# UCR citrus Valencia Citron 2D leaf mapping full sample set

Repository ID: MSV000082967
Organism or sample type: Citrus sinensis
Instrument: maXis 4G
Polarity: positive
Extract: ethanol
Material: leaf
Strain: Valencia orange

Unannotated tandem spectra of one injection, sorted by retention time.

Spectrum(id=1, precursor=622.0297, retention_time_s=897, peaks=[(204.9726,6),(287.9476,7),(290.9254,8),(296.9391,7),(311.9448,9),(330.9308,10),(350.8113,7),(381.8069,9),(393.9692,7),(465.7467,7),(477.9994,8),(558.0352,15),(580.3524,8),(622.0249,100)])

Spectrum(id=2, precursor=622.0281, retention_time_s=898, peaks=[(165.9602,9),(182.9743,9),(191.9569,8),(227.9603,8),(274.9354,10),(289.9375,11),(291.9464,10),(309.9537,12),(333.9420,10),(393.9693,22),(415.9770,9),(434.9834,10),(596.6136,10),(622.0266,100)])

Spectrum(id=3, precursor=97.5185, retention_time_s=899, peaks=[(77.9989,8),(78.9964,3),(84.9226,3),(86.0069,8),(87.0041,100),(90.9518,4),(92.9928,3),(96.0095,17)])

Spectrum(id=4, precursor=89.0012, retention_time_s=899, peaks=[(77.9968,6),(78.9320,4),(82.9968,9),(87.0042,100)])

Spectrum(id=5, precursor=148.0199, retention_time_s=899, peaks=[(80.9319,4),(90.9046,3),(90.9465,3),(99.0075,2),(105.0361,3),(107.9409,2),(122.9687,10),(123.9640,100),(124.9669,5),(132.9637,8),(133.9606,29),(141.9750,3)])

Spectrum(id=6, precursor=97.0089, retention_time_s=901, peaks=[(77.9998,21),(79.9441,5),(86.0048,8),(87.0045,100),(90.9475,25)])

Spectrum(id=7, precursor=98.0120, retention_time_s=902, peaks=[(78.0004,12),(79.0191,7),(87.0043,100),(88.0068,11),(90.9488,9),(94.9469,4),(95.0123,8),(96.0092,20)])
